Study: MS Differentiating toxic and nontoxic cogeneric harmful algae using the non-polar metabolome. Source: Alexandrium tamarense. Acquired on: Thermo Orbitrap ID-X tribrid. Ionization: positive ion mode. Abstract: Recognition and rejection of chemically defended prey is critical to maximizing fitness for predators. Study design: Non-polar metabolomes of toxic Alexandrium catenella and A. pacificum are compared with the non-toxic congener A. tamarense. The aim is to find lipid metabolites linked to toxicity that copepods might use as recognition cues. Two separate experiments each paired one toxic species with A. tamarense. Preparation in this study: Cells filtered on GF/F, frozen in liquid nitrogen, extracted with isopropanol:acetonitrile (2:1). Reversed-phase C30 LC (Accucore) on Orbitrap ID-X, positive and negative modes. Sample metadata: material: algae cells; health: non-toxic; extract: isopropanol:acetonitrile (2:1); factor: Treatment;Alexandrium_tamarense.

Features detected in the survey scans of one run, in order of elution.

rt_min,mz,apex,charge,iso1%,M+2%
0.10,800.604,4.5e5,1,50,16
0.14,800.604,4.4e5,1,63,14
0.54,814.619,7.0e5,1,51,12
0.54,800.604,6.7e5,1,59,18
0.73,265.016,4.5e5,-,-,-
0.73,746.464,3.9e5,2,108,-
0.74,151.035,2.8e6,1,7,19
0.74,180.102,2.7e6,1,9,-
0.74,170.066,2.6e6,1,6,12
0.74,202.180,1.4e6,1,16,-
0.74,160.133,1.1e6,1,10,-
0.74,614.385,9.6e5,2,68,-
0.74,223.989,9.5e5,1,26,26
0.74,658.411,9.2e5,2,64,-
0.74,252.144,8.7e5,-,-,-
0.74,680.425,8.6e5,2,78,-
0.74,702.438,8.5e5,2,84,-
0.74,724.451,8.0e5,2,56,-
0.74,242.000,7.9e5,1,26,-
0.74,179.074,7.8e5,-,-,-
0.74,166.086,6.9e5,-,-,-
0.74,254.987,6.2e5,-,-,-
0.74,570.359,5.7e5,2,58,-
0.74,415.120,5.6e5,-,-,-
0.74,274.018,5.5e5,1,31,42
0.74,284.047,4.7e5,-,-,-
0.74,369.127,4.7e5,-,-,-
0.74,160.037,4.6e5,-,-,-
0.74,152.036,4.6e5,-,-,-
0.74,790.490,4.4e5,2,63,-
0.74,518.664,4.2e5,-,-,-
0.74,526.333,4.2e5,2,37,-
0.74,190.056,4.1e5,-,-,-
0.74,171.067,3.8e5,-,-,-
0.74,263.989,3.8e5,-,-,-
0.74,193.089,3.7e5,-,-,-
0.75,481.262,2.7e6,1,24,-
0.75,525.288,2.3e6,1,23,-
0.75,569.314,2.0e6,1,25,-
0.75,245.113,1.9e6,-,-,-
0.75,613.341,1.8e6,1,26,-
0.75,784.490,1.6e6,1,44,10
0.75,174.149,1.4e6,1,15,-
0.75,657.367,1.0e6,1,32,-
0.75,828.516,1.0e6,1,42,-
0.75,636.398,8.7e5,2,70,-
0.75,701.393,7.4e5,1,41,-
0.75,401.262,7.0e5,2,35,-
0.75,592.372,6.7e5,2,72,-
0.75,227.139,6.5e5,-,-,-
0.75,745.419,6.1e5,1,37,-
0.75,203.022,4.7e5,-,-,-
0.75,157.058,3.9e5,-,-,-
0.75,960.595,3.8e5,-,-,-
0.75,511.327,3.7e5,2,41,-
0.75,768.477,3.6e5,2,81,-
0.76,393.210,3.2e6,1,17,-
0.76,305.157,3.1e6,1,13,-
0.76,437.236,2.7e6,1,20,-
0.76,184.032,1.3e6,-,-,-
0.76,261.131,1.1e6,-,-,-
0.76,152.071,8.3e5,-,-,-
0.76,872.542,7.1e5,1,36,-
0.76,467.301,6.4e5,-,-,-
0.76,181.108,6.0e5,-,-,-
0.76,489.314,5.7e5,2,49,-
0.76,294.170,5.6e5,-,-,-
0.76,916.569,5.4e5,1,42,-
0.76,445.288,5.2e5,2,43,-
0.76,202.042,5.1e5,-,-,-
0.76,186.029,4.9e5,-,-,-
0.76,541.262,4.9e5,-,-,-
0.76,423.275,4.5e5,2,55,-
0.76,585.288,4.4e5,-,-,-
0.76,568.296,4.2e5,-,-,-
0.77,227.057,3.6e6,-,-,-
0.77,740.464,2.8e6,1,32,-
0.77,153.034,2.6e6,1,17,13
0.77,213.091,2.4e6,1,8,-
0.77,200.165,1.6e6,1,17,-
0.77,415.254,8.7e5,1,23,-
0.77,267.014,8.4e5,-,-,-
0.77,409.183,8.4e5,-,-,-
0.77,365.157,8.2e5,1,23,-
0.77,329.134,8.1e5,1,23,-
0.77,453.210,6.4e5,-,-,-
0.77,343.034,6.1e5,-,-,-
0.77,166.065,5.9e5,-,-,-
0.77,298.012,5.9e5,-,-,-
0.77,627.356,5.8e5,-,-,-
0.77,533.340,5.7e5,-,-,-
0.77,321.131,5.6e5,-,-,-
0.77,497.236,5.4e5,-,-,-
0.77,548.346,4.9e5,-,-,-
0.77,335.002,4.7e5,-,-,-
0.77,629.315,4.5e5,-,-,-
0.77,217.105,4.1e5,-,-,-
0.77,459.280,3.9e5,-,-,-
0.78,300.202,3.2e6,1,17,-
0.78,351.066,3.0e6,1,20,23
0.78,238.086,2.8e6,-,-,-
0.78,363.199,2.4e6,-,-,-
0.78,701.494,2.4e6,1,33,-
0.78,371.228,2.3e6,1,19,-
0.78,798.506,2.3e6,1,27,-
0.78,407.225,1.9e6,-,-,-
0.78,319.173,1.6e6,-,-,-
0.78,451.251,1.4e6,1,33,-
0.78,341.037,1.4e6,-,-,-
0.78,495.278,1.1e6,-,-,-
0.78,842.532,1.1e6,1,37,-
0.78,539.304,1.0e6,-,-,-
0.78,583.330,8.3e5,-,-,-
0.78,555.278,7.9e5,-,-,-
0.78,905.680,7.9e5,1,51,-
0.78,335.147,7.5e5,-,-,-
0.78,886.558,7.0e5,1,35,-
0.78,321.137,6.8e5,-,-,-
0.78,475.325,5.9e5,-,-,-
0.78,460.312,5.7e5,1,22,-
0.78,599.304,4.4e5,-,-,-
0.78,650.396,4.0e5,-,-,-
0.79,238.086,2.8e6,-,-,-
0.79,171.044,2.2e6,1,13,19
0.79,453.845,2.0e6,-,-,-
0.79,379.173,1.8e6,1,19,-
0.79,423.199,1.8e6,-,-,-
0.79,239.149,1.7e6,1,10,-
0.79,340.259,1.5e6,-,-,-
0.79,467.225,1.3e6,1,19,-
0.79,372.259,1.3e6,1,15,-
0.79,416.285,9.6e5,-,-,-
0.79,195.123,9.2e5,-,-,-
0.79,328.233,8.7e5,-,-,-
0.79,511.252,8.3e5,-,-,-
0.79,270.191,7.9e5,-,-,-
0.79,195.061,7.3e5,-,-,-
0.79,308.041,7.2e5,1,22,-
0.79,429.269,6.3e5,-,-,-
0.79,332.129,5.9e5,-,-,-
0.79,408.270,5.8e5,-,-,-
0.79,173.449,5.4e5,-,-,-
0.79,518.353,5.3e5,-,-,-
0.79,504.338,4.9e5,-,-,-
0.79,386.247,4.7e5,-,-,-
0.79,379.249,4.7e5,-,-,-
0.79,274.092,4.5e5,-,-,-
0.79,165.059,4.1e5,-,-,-
0.80,386.275,3.0e6,1,16,-
0.80,342.249,2.0e6,1,25,-
0.80,256.082,1.7e6,-,-,-
0.80,253.165,1.6e6,-,-,-
0.80,430.301,1.5e6,1,26,-
0.80,696.538,1.3e6,1,39,-
0.80,227.175,1.1e6,1,19,-
0.80,216.123,1.0e6,-,-,-
0.80,498.401,8.9e5,-,-,-
0.80,474.327,7.7e5,-,-,-
0.80,258.097,7.3e5,-,-,-
0.80,430.283,7.0e5,2,30,-
0.80,276.108,5.8e5,-,-,-
0.80,450.282,5.6e5,-,-,-
0.80,386.257,5.4e5,2,54,-
0.80,298.222,5.3e5,-,-,-
0.80,548.364,4.6e5,-,-,-
0.80,364.244,3.9e5,-,-,-
0.80,207.186,3.9e5,-,-,-
0.81,724.570,2.1e6,1,53,12
0.81,306.118,6.6e5,-,-,-
0.81,332.170,4.3e5,-,-,-
0.81,173.448,4.2e5,-,-,-
0.82,232.154,9.3e5,-,-,-
0.82,386.269,5.6e5,-,-,-
0.82,242.139,5.2e5,-,-,-
0.82,312.108,3.8e5,-,-,-
0.83,374.181,5.5e5,1,21,-
0.84,388.197,4.3e5,-,-,-
0.84,246.170,7.7e5,-,-,-
0.84,320.295,5.8e5,1,22,-
0.84,284.161,5.2e5,-,-,-
0.84,346.222,3.7e5,-,-,-
0.85,344.207,1.1e6,1,21,-
0.85,417.223,6.6e5,1,21,-
0.85,239.128,6.3e5,1,15,-
0.85,372.165,4.9e5,-,-,-
0.85,387.166,4.4e5,-,-,-
0.85,412.233,4.0e5,1,38,-
0.85,730.380,3.9e5,-,-,-
0.85,239.103,3.7e5,-,-,-
0.86,560.343,2.1e6,1,33,-
0.86,340.139,4.4e5,-,-,-
0.86,267.123,4.1e5,-,-,-
0.86,291.123,4.1e5,-,-,-
0.87,414.194,8.2e5,-,-,-
0.87,714.385,5.6e5,1,38,-
0.87,432.224,4.9e5,-,-,-
0.87,574.359,3.8e5,-,-,-
0.88,1479.007,7.4e5,1,70,32
0.88,489.269,5.8e5,1,29,-
0.88,459.252,4.0e5,-,-,-
0.89,351.180,1.0e6,1,21,-
0.89,534.327,7.5e5,1,26,-
0.89,347.149,5.8e5,-,-,-
0.89,336.228,4.3e5,1,22,-
0.90,345.272,9.3e5,1,24,-
0.90,171.149,7.9e5,-,-,-
0.90,228.159,3.9e5,-,-,-
0.91,275.139,5.6e5,-,-,-
0.91,343.259,4.5e5,1,19,-
0.92,376.233,6.9e5,1,19,-
0.92,237.149,6.9e5,1,15,-
0.92,257.128,6.5e5,1,16,-
0.92,396.238,6.2e5,1,20,-
0.93,348.326,1.6e6,1,25,-
0.93,432.259,8.2e5,1,20,13
0.93,346.310,6.6e5,1,23,-
0.93,445.254,6.5e5,-,-,-
0.93,550.387,5.2e5,2,46,-
0.93,181.122,3.9e5,-,-,-
0.95,906.636,1.4e6,1,55,16
0.95,950.662,9.7e5,1,57,18
0.95,484.348,8.0e5,2,48,-
0.95,506.361,7.3e5,2,59,-
0.95,528.374,6.9e5,2,59,-
0.95,462.335,5.3e5,2,47,-
0.95,994.688,5.1e5,1,64,22
0.95,451.165,4.7e5,1,23,-
0.95,1527.065,4.5e5,1,87,40
0.95,440.322,3.9e5,2,34,-
0.96,818.584,2.6e6,1,40,12
0.96,774.558,2.5e6,1,43,11
0.96,553.262,2.1e6,1,26,-
0.96,730.531,2.0e6,1,39,10
0.96,862.610,2.0e6,1,53,12
0.96,686.505,1.4e6,1,42,8
0.96,531.280,8.2e5,1,28,-
0.96,642.479,7.5e5,1,35,-
0.96,618.385,4.6e5,1,49,-
0.96,442.337,3.7e5,1,27,-
0.97,528.353,7.7e5,1,29,-
0.97,619.479,7.1e5,1,36,-
0.97,357.275,3.9e5,-,-,-
0.97,263.164,3.7e5,-,-,-
0.98,228.196,7.5e5,1,17,-
0.98,283.154,5.2e5,1,19,-
0.98,334.238,4.5e5,1,20,-
0.98,273.123,4.2e5,-,-,-
0.99,291.196,4.2e5,-,-,-
0.99,328.212,3.7e5,1,22,-
1.00,326.952,4.2e5,-,-,-
1.01,343.188,1.7e6,1,19,-
1.01,408.220,5.9e5,-,-,-
1.02,453.278,5.5e5,1,32,-
1.03,578.369,8.5e5,1,31,5
1.03,420.296,4.0e5,1,16,-
1.04,576.353,5.5e5,1,32,-
1.05,649.467,5.3e5,1,40,-
1.06,594.364,4.3e5,1,28,-
1.06,698.390,3.7e5,1,37,-
1.08,463.364,3.5e6,1,28,3
1.08,393.286,1.8e6,1,23,-
1.08,421.317,1.5e6,1,24,-
1.08,376.259,1.1e6,1,22,-
1.08,371.290,6.4e5,1,24,-
1.08,271.144,6.3e5,-,-,-
1.08,446.311,5.7e5,1,23,-
1.09,269.295,2.7e6,1,20,2
1.09,710.426,8.0e5,1,52,12
1.10,682.395,8.8e5,1,46,10
1.10,343.296,6.9e5,1,24,-
1.10,708.411,4.9e5,1,41,-
1.10,558.421,4.3e5,1,38,-
1.11,655.167,4.1e5,1,41,-
1.14,702.494,1.2e6,1,54,10
1.14,1069.716,6.0e5,1,80,27
1.14,474.285,4.1e5,1,21,-
1.14,1086.743,4.0e5,1,66,26
1.15,503.312,2.0e6,1,30,6
1.15,516.332,1.7e6,1,34,-
1.15,437.193,1.6e6,1,23,-
1.15,442.259,1.1e6,1,29,-
1.15,459.249,1.1e6,-,-,-
1.15,397.201,9.6e5,1,26,-
1.15,488.301,7.2e5,1,32,-
1.15,486.266,6.5e5,1,32,-
1.15,500.301,3.7e5,1,39,-
1.17,244.264,7.5e5,-,-,-
1.18,354.984,1.3e6,1,10,17
1.18,271.144,7.5e5,1,15,-
1.18,662.463,6.5e5,1,45,-
1.18,536.007,3.9e5,-,-,-
1.18,639.387,3.7e5,1,37,-
1.19,387.193,8.8e5,1,21,-
1.19,474.298,4.0e5,1,28,-
1.20,432.251,1.9e6,1,23,-
1.20,346.310,6.5e5,1,23,-
1.20,802.589,5.3e5,1,49,18
1.20,714.536,4.5e5,1,38,-
1.20,616.463,3.7e5,1,34,-
1.20,890.641,5.7e5,1,43,-
1.20,332.316,5.5e5,1,20,-
1.20,846.615,5.5e5,1,50,16
1.20,934.667,4.2e5,1,44,14
1.21,758.563,5.2e5,1,44,-
1.23,372.274,2.2e6,1,22,-
1.23,958.552,9.6e5,1,60,19
1.23,695.325,8.9e5,1,36,7
1.23,655.168,5.2e5,1,32,12
1.23,718.401,4.1e5,1,46,-
1.23,268.227,4.0e5,-,-,-
1.25,508.327,1.7e6,1,30,3
1.25,696.411,9.7e5,1,52,-
1.26,724.442,2.3e6,1,46,12
1.27,271.144,6.2e5,1,19,-
1.28,361.342,4.8e5,1,25,-
1.30,358.259,7.2e5,1,24,-
1.32,304.285,6.2e5,1,25,-
1.32,684.489,4.5e5,1,47,-
1.32,1086.743,4.2e5,1,64,31
1.32,1091.698,4.0e5,1,52,24
1.32,596.437,1.7e6,1,32,5
1.32,720.417,1.2e6,1,41,-
1.32,1069.716,1.1e6,1,76,25
1.32,640.463,8.9e5,1,39,7
1.32,492.353,6.5e5,-,-,-
1.32,351.253,6.4e5,1,24,-
1.32,675.359,4.3e5,1,45,-
1.33,508.384,3.6e6,1,27,4
1.33,304.300,3.2e6,1,20,2
1.33,464.358,2.9e6,1,24,4
1.33,510.343,2.8e6,1,33,5
1.33,552.411,2.6e6,1,32,5
1.33,958.552,1.6e6,1,60,19
1.33,420.332,1.6e6,1,24,-
1.33,448.363,1.0e6,1,28,-
1.33,536.416,6.8e5,1,32,-
1.33,887.494,5.5e5,1,76,17
1.33,304.140,5.4e5,1,12,-
1.33,580.442,4.1e5,1,32,-
1.33,905.505,4.0e5,1,57,23
1.34,492.390,8.7e5,1,34,-
1.34,448.327,8.7e5,1,31,-
1.34,480.416,7.5e5,1,32,-
1.37,877.468,5.1e5,1,51,15
1.39,372.136,8.1e5,1,27,-
1.39,327.078,7.1e5,1,24,-
1.40,806.438,4.7e5,1,39,-
1.41,492.353,2.1e6,1,27,2
1.41,297.326,1.9e6,1,22,-
1.43,493.280,1.0e6,1,36,6
1.43,458.288,7.2e5,1,23,-
1.43,536.358,5.4e5,-,-,-
1.43,500.335,5.1e5,1,18,-
1.44,1043.555,1.5e6,1,58,19
1.44,257.190,1.3e6,1,17,-
1.44,511.290,1.1e6,1,31,-
1.44,1038.600,4.9e5,1,43,-
1.44,512.358,4.2e5,1,32,80
1.44,331.227,4.0e5,1,21,-
1.44,354.984,4.4e5,-,-,-
1.45,692.416,2.0e6,1,46,11
1.45,637.229,1.1e6,1,44,10
1.45,629.347,5.0e5,1,39,-
1.46,422.328,8.9e5,1,26,-
1.47,495.295,4.3e5,1,33,-
1.48,371.327,4.9e5,1,19,-
1.49,525.344,9.4e5,1,37,6
1.50,718.401,1.5e6,1,37,10
1.50,480.416,1.0e6,1,28,-
1.50,696.411,4.9e5,-,-,-
1.52,724.442,1.3e6,1,55,-
1.52,332.331,6.4e5,-,-,-
1.52,398.326,5.4e5,1,25,-
1.52,275.201,5.3e5,1,19,-
1.52,338.269,4.1e5,1,21,-
1.53,536.358,2.8e6,1,34,5
1.53,293.211,6.6e5,1,17,-
1.54,351.253,3.5e6,1,23,2
1.54,558.364,3.1e6,1,37,5
1.54,388.212,1.5e6,1,20,-
1.54,752.473,6.3e5,1,59,9
1.54,333.242,3.6e5,-,-,-
1.55,512.358,2.9e6,1,31,4
1.55,513.306,9.5e5,1,27,-
1.55,1047.586,5.9e5,1,67,26
1.55,259.206,5.9e5,1,19,-
1.55,644.385,5.5e5,1,33,-
1.55,303.195,4.5e5,1,32,-
1.55,677.379,3.7e5,1,52,27
1.56,267.172,9.2e5,1,14,-
1.56,348.253,4.2e5,1,24,-
1.56,589.313,4.1e5,1,26,-
1.56,562.359,5.8e5,1,24,-
1.57,400.306,2.3e6,1,25,4
1.57,374.342,4.3e5,1,23,-
1.57,465.350,4.2e5,-,-,-
1.57,646.326,4.1e5,1,40,-
1.58,907.698,2.7e6,1,61,15
1.58,484.324,2.4e6,1,27,3
1.58,929.680,1.5e6,1,54,22
